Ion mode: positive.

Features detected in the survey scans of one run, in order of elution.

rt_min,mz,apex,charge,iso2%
8.52,221.113,3.6e5,-,-
8.52,320.078,3.3e5,-,-
8.52,342.059,3.0e5,1,-
8.52,128.034,2.7e5,-,-
8.52,312.037,2.4e5,-,-
8.52,329.006,2.3e5,-,-
8.52,202.035,2.1e5,-,-
8.52,401.213,2.1e5,-,-
8.52,233.026,1.9e5,-,-
8.52,293.097,1.8e5,-,-
8.52,319.063,1.8e5,-,-
8.52,284.294,1.8e5,-,-
8.52,180.050,1.8e5,-,-
8.52,111.008,1.7e5,-,-
8.52,314.084,1.7e5,-,-
8.52,293.084,1.6e5,-,-
8.52,294.081,1.6e5,-,-
8.52,347.058,1.6e5,-,-
8.52,212.087,1.5e5,-,-
8.52,79.006,1.5e5,-,-
8.52,250.051,1.5e5,-,-
8.52,224.128,1.5e5,-,-
8.52,273.069,1.4e5,-,-
8.52,307.065,1.4e5,-,-
8.52,341.012,1.3e5,-,-
8.52,342.119,1.2e5,-,-
8.52,252.071,1.2e5,-,-
8.52,263.000,1.2e5,-,-
8.52,144.066,1.2e5,-,-
8.52,341.063,1.1e5,-,-
8.52,336.072,1.1e5,-,-
8.52,215.035,1.1e5,-,-
8.52,338.071,1.1e5,-,-
8.52,322.076,1.0e5,-,-
8.52,200.055,9.6e4,-,-
8.52,238.092,8.9e4,-,-
8.52,217.070,8.7e4,-,-
8.52,420.074,8.5e4,-,-
8.52,129.077,8.2e4,-,-
8.52,618.107,7.4e4,-,-
8.52,218.066,7.2e4,-,-
8.52,295.113,6.9e4,-,-
8.52,289.054,6.4e4,-,-
8.52,395.110,6.1e4,-,-
8.54,366.120,4.2e5,1,-
8.54,275.134,3.8e5,-,-
8.54,442.059,3.3e5,-,-
8.54,162.040,3.2e5,-,-
8.54,215.066,3.2e5,-,-
8.54,158.045,3.0e5,-,-
8.54,320.097,2.5e5,-,-
8.54,175.024,2.4e5,-,-
8.54,258.044,2.3e5,-,-
8.54,231.097,2.2e5,-,-
8.54,140.034,2.1e5,-,-
8.54,607.058,2.1e5,-,-
8.54,382.133,2.0e5,-,-
8.54,157.013,2.0e5,-,-
8.54,181.037,1.8e5,-,-
8.54,164.055,1.8e5,-,-
8.54,658.065,1.8e5,-,-
8.54,395.046,1.7e5,-,-
8.54,120.061,1.6e5,-,-
8.54,266.087,1.5e5,-,-
8.54,276.071,1.4e5,-,-
8.54,213.094,1.4e5,-,-
8.54,554.056,1.2e5,-,-
8.54,342.102,1.2e5,-,-
8.54,656.068,1.2e5,-,-
8.54,331.076,1.1e5,-,-
8.54,130.061,1.1e5,-,-
8.54,364.067,1.1e5,-,-
8.54,420.318,1.0e5,-,-
8.54,250.988,9.9e4,-,-
8.54,172.024,9.8e4,-,-
8.54,550.062,9.7e4,-,-
8.54,224.076,9.3e4,-,-
8.54,505.048,9.3e4,-,-
8.54,118.050,8.9e4,-,-
8.54,381.094,7.7e4,-,-
8.54,664.056,7.7e4,-,-
8.54,163.133,6.2e4,-,-
8.54,201.051,5.5e4,-,-
8.57,410.109,4.2e5,-,-
8.57,274.091,4.2e5,-,-
8.57,393.049,3.9e5,-,-
8.57,129.018,3.8e5,-,-
8.57,162.076,3.5e5,-,-
8.57,130.050,3.2e5,-,-
8.57,283.049,3.2e5,-,-
8.57,400.125,3.1e5,-,-
8.57,287.043,3.0e5,-,-
8.57,354.084,2.9e5,-,-
8.57,278.086,2.9e5,-,-
8.57,503.050,2.8e5,-,-
8.57,450.047,2.4e5,-,-
8.57,389.055,2.1e5,-,-
8.57,660.062,2.1e5,-,-
8.57,495.062,2.0e5,-,-
8.57,84.044,2.0e5,-,-
8.57,261.060,1.9e5,-,-
8.57,329.118,1.9e5,-,-
8.57,79.229,1.8e5,-,-
8.57,613.151,1.8e5,-,-
8.57,344.041,1.8e5,-,-
8.57,264.088,1.7e5,-,-
8.57,79.450,1.6e5,-,-
8.57,415.120,1.5e5,-,-
8.57,189.051,1.5e5,-,-
8.57,230.046,1.2e5,-,-
8.57,289.040,1.2e5,-,-
8.57,220.081,1.2e5,-,-
8.57,409.113,1.2e5,-,-
8.57,236.076,1.2e5,-,-
8.57,159.040,1.1e5,-,-
8.57,228.090,1.1e5,-,-
8.57,231.061,1.1e5,-,-
8.57,328.113,1.1e5,-,-
8.57,405.135,1.0e5,-,-
8.57,113.035,1.0e5,-,-
8.57,398.092,9.7e4,-,-
8.57,194.102,9.4e4,-,-
8.57,317.181,9.1e4,-,-
8.57,723.050,8.8e4,-,-
8.57,399.129,8.8e4,-,-
8.57,79.672,8.6e4,-,-
8.57,230.113,8.5e4,-,-
8.57,339.047,8.4e4,-,-
8.57,438.087,8.3e4,-,-
8.57,78.785,8.2e4,-,-
8.57,228.123,7.6e4,-,-
8.57,85.028,7.2e4,-,-
8.57,79.228,6.5e4,-,-
8.57,223.092,5.8e4,-,-
8.59,311.108,4.0e5,-,-
8.59,410.073,3.3e5,-,-
8.59,117.113,3.1e5,-,-
8.59,265.066,2.7e5,-,-
8.59,194.085,2.7e5,-,-
8.59,721.053,2.5e5,-,-
8.59,375.198,2.2e5,-,-
8.59,276.195,2.2e5,-,-
8.59,332.146,2.2e5,-,-
8.59,248.040,2.1e5,-,-
8.59,189.985,1.9e5,-,-
8.59,256.263,1.8e5,-,-
8.59,327.102,1.7e5,-,-
8.59,237.108,1.7e5,-,-
8.59,662.059,1.6e5,-,-
8.59,605.061,1.6e5,-,-
8.59,552.059,1.5e5,-,-
8.59,292.114,1.5e5,-,-
8.59,213.048,1.3e5,-,-
8.59,124.079,1.3e5,-,-
8.59,121.063,1.2e5,-,-
8.59,365.123,1.2e5,-,-
8.59,603.064,1.0e5,-,-
8.59,235.080,1.0e5,-,-
8.59,127.080,1.0e5,-,-
8.59,161.092,9.4e4,-,-
8.59,150.128,9.0e4,-,-
8.59,144.048,8.3e4,-,-
8.59,409.076,7.9e4,-,-
8.59,160.097,6.5e4,-,-
8.59,269.098,6.3e4,-,-
8.59,146.081,6.0e4,-,-
8.62,157.074,3.3e5,-,-
8.62,167.092,2.1e5,-,-
8.62,88.112,2.1e5,-,-
8.62,412.116,1.9e5,-,-
8.62,276.088,1.9e5,-,-
8.62,310.123,1.7e5,-,-
8.62,187.070,1.6e5,-,-
8.62,316.118,1.4e5,-,-
8.62,218.113,1.2e5,-,-
8.62,378.115,9.4e4,-,-
8.64,133.063,3.5e5,-,-
8.64,153.090,2.7e5,-,-
8.64,332.094,1.5e5,-,-
8.64,178.059,1.3e5,-,-
8.64,323.108,9.5e4,-,-
8.64,376.175,8.5e4,-,-
8.64,174.998,7.1e4,-,-
8.66,129.066,2.9e5,-,-
8.66,322.124,2.7e5,-,-
8.66,394.133,1.5e5,-,-
8.66,292.102,1.2e5,-,-
8.66,159.185,1.1e5,-,-
8.66,256.984,7.7e4,-,-
8.66,154.050,7.5e4,-,-
8.66,249.119,7.2e4,-,-
8.66,371.315,6.6e4,-,-
8.69,343.153,2.6e5,1,-
8.69,402.132,2.4e5,-,-
8.69,257.997,2.2e5,-,-
8.69,135.096,2.2e5,-,-
8.69,175.070,8.3e4,-,-
8.69,241.154,5.9e4,-,-
8.69,367.163,4.3e4,-,-
8.71,310.113,3.4e5,-,-
